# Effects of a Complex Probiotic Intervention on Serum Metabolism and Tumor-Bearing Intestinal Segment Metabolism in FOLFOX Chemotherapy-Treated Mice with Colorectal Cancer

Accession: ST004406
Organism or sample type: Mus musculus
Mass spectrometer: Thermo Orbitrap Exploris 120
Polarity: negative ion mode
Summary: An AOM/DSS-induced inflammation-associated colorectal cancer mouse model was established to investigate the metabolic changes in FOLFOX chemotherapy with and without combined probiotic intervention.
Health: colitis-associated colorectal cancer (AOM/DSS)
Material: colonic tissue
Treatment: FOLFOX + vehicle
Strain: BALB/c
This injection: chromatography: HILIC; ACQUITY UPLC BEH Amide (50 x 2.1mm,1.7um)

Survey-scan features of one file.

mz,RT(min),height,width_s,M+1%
112.003,0.61,2.0e5,40,-
277.058,0.61,1.7e5,3,-
530.323,0.61,1.5e5,5,-
845.561,0.62,1.0e6,3,36
828.609,0.62,9.8e5,3,40
786.504,0.62,9.4e5,5,44
800.578,0.62,9.1e5,3,49
165.055,0.62,8.6e5,3,-
93.398,0.62,8.5e5,3,-
720.494,0.62,7.5e5,3,41
285.062,0.62,6.3e5,6,-
282.062,0.62,5.9e5,5,-
80.391,0.62,5.7e5,3,-
1074.733,0.62,4.5e5,2,-
93.845,0.62,4.3e5,3,-
199.133,0.62,4.1e5,3,-
93.509,0.62,3.9e5,3,-
527.275,0.62,3.4e5,9,33
478.264,0.62,3.3e5,10,-
708.495,0.62,3.3e5,3,-
972.575,0.62,2.8e5,3,-
451.245,0.62,2.5e5,7,-
501.261,0.62,2.4e5,8,-
785.505,0.62,2.3e5,3,-
93.957,0.62,2.2e5,3,-
258.022,0.62,2.0e5,21,-
974.592,0.62,1.9e5,7,-
641.088,0.62,1.7e5,14,-
525.258,0.62,1.5e5,7,-
105.019,0.62,1.2e5,9,-
221.029,0.62,9.1e4,11,-
155.020,0.63,1.0e6,7,-
847.579,0.63,8.8e5,7,-
523.244,0.63,8.0e5,11,33
242.056,0.63,6.1e5,6,-
794.574,0.63,5.2e5,7,-
335.222,0.63,4.9e5,4,-
475.244,0.63,4.8e5,11,-
300.038,0.63,4.2e5,7,-
93.621,0.63,4.1e5,3,-
85.171,0.63,4.0e5,3,-
830.583,0.63,3.8e5,3,79
189.128,0.63,3.4e5,4,-
210.016,0.63,3.3e5,38,-
103.035,0.63,3.1e5,22,-
251.128,0.63,2.6e5,3,-
481.279,0.63,2.5e5,5,-
202.090,0.63,2.5e5,3,-
537.318,0.63,2.4e5,4,-
823.569,0.63,2.3e5,9,-
145.050,0.63,1.9e5,5,-
85.283,0.63,1.6e5,3,-
381.263,0.63,1.5e5,3,-
113.035,0.63,1.4e5,4,-
538.255,0.63,1.3e5,3,-
525.280,0.63,1.1e5,5,-
90.731,0.64,8.8e5,5,-
90.955,0.64,6.7e5,5,-
90.842,0.64,4.0e5,4,-
91.066,0.64,3.1e5,3,-
84.723,0.64,2.7e5,3,-
393.227,0.64,2.2e5,18,-
832.602,0.64,2.0e5,5,-
119.034,0.64,1.2e5,8,-
142.050,0.64,1.2e5,5,-
807.586,0.64,1.2e5,11,-
533.287,0.66,1.0e6,3,29
535.302,0.66,7.7e5,4,-
103.003,0.66,5.5e5,6,-
339.057,0.66,4.7e5,3,-
329.174,0.66,4.5e5,3,-
804.570,0.66,4.2e5,5,53
278.066,0.66,3.1e5,3,-
189.112,0.66,2.2e5,3,-
545.286,0.66,1.9e5,10,-
82.057,0.66,1.4e5,3,-
169.086,0.66,9.6e4,5,-
334.209,0.67,7.2e5,5,-
162.055,0.67,4.9e5,7,-
455.227,0.67,4.8e5,3,-
517.255,0.67,4.8e5,15,37
329.232,0.67,3.0e5,3,-
271.206,0.67,2.5e5,5,-
634.865,0.67,2.5e5,5,-
802.553,0.67,2.4e5,5,58
492.271,0.67,2.0e5,9,-
493.255,0.67,1.9e5,29,-
736.489,0.67,1.8e5,3,-
515.263,0.67,1.5e5,5,-
135.029,0.67,1.4e5,8,-
87.840,0.67,1.4e5,4,-
112.999,0.67,1.3e5,26,-
860.561,0.67,1.3e5,3,-
257.238,0.67,1.2e5,21,-
294.046,0.67,1.2e5,11,-
126.019,0.67,1.1e5,17,-
387.193,0.68,8.2e5,5,26
542.258,0.68,7.5e5,7,29
495.271,0.68,5.5e5,27,-
256.076,0.68,4.9e5,5,24
433.219,0.68,4.4e5,5,-
948.577,0.68,4.3e5,7,44
946.563,0.68,4.2e5,7,49
703.439,0.68,4.2e5,3,-
307.094,0.68,3.7e5,3,-
525.231,0.68,3.6e5,5,-
324.217,0.68,3.6e5,4,-
796.549,0.68,3.2e5,8,-
541.255,0.68,3.1e5,20,-
633.859,0.68,2.7e5,4,-
900.597,0.68,2.0e5,7,54
543.240,0.68,1.9e5,7,-
201.149,0.68,1.7e5,5,-
1110.789,0.68,1.7e5,3,-
776.578,0.68,1.5e5,5,-
164.043,0.68,1.5e5,7,-
712.490,0.68,1.4e5,5,-
1108.777,0.68,1.4e5,3,-
88.064,0.68,1.4e5,4,-
446.238,0.69,7.4e5,3,-
793.533,0.69,5.7e5,7,61
788.541,0.69,5.1e5,3,54
778.557,0.69,3.1e5,5,49
898.576,0.69,2.8e5,6,51
101.060,0.69,2.7e5,4,-
447.204,0.69,2.5e5,4,-
236.022,0.69,2.4e5,5,-
531.297,0.69,2.1e5,5,-
449.193,0.69,2.1e5,5,-
922.567,0.69,1.6e5,5,-
920.549,0.69,1.6e5,5,-
74.024,0.69,1.5e5,27,-
764.545,0.70,8.2e5,4,-
716.520,0.70,7.7e5,5,38
822.566,0.70,7.1e5,9,-
263.043,0.70,4.5e5,3,-
157.086,0.70,3.6e5,13,-
184.061,0.70,1.9e5,3,-
460.253,0.70,1.3e5,9,-
932.587,0.70,1.3e5,9,87
182.988,0.70,1.2e5,32,-
413.289,0.70,1.2e5,16,-
412.196,0.70,1.2e5,3,-
903.575,0.70,9.0e4,3,-
131.071,0.71,1.0e6,5,-
795.547,0.71,7.0e5,7,-
483.271,0.71,3.8e5,4,-
397.258,0.71,2.4e5,9,-
133.050,0.71,2.4e5,5,-
494.287,0.71,2.2e5,30,-
930.571,0.71,1.5e5,9,-
87.045,0.71,1.4e5,6,-
511.165,0.71,1.1e5,5,-
905.547,0.71,9.9e4,4,-
124.971,0.72,4.4e5,38,-
411.273,0.72,2.6e5,3,-
481.255,0.72,2.3e5,5,-
262.069,0.72,2.2e5,9,-
381.263,0.72,1.3e5,5,-
688.489,0.72,1.3e5,4,-
356.170,0.72,1.2e5,7,-
250.046,0.72,1.1e5,14,-
901.548,0.72,9.4e4,3,-
156.001,0.72,9.0e4,22,-
904.526,0.72,8.5e4,5,-
124.040,0.72,8.4e4,22,-
151.061,0.73,1.0e6,3,-
114.019,0.73,5.4e5,15,-
172.957,0.73,4.2e5,23,-
154.947,0.73,3.4e5,24,-
123.979,0.73,2.5e5,32,-
354.081,0.73,1.3e5,8,-
297.242,0.73,9.0e4,22,-
381.125,0.74,5.6e5,4,-
180.033,0.74,5.4e5,3,-
225.112,0.74,3.9e5,3,-
297.065,0.74,3.6e5,3,-
318.129,0.74,1.9e5,3,-
320.097,0.74,1.6e5,8,-
947.598,0.74,1.3e5,3,-
123.975,0.74,8.5e4,17,-
295.030,0.74,8.2e4,7,-
122.981,0.74,7.5e4,6,-
251.030,0.74,7.4e4,8,-
191.019,0.76,7.0e5,32,-
118.014,0.76,4.7e5,14,-
844.562,0.76,2.4e5,7,-
340.078,0.76,1.7e5,9,-
286.092,0.76,1.4e5,5,-
172.024,0.76,1.3e5,15,-
286.041,0.76,1.2e5,27,-
872.589,0.76,1.2e5,13,73
355.065,0.76,9.5e4,10,-
142.050,0.76,8.0e4,19,-
140.009,0.77,2.8e5,5,-
304.102,0.77,1.8e5,6,-
428.085,0.77,1.4e5,5,-
379.014,0.77,1.1e5,11,-
90.018,0.77,1.0e5,6,-
314.017,0.77,8.2e4,12,-
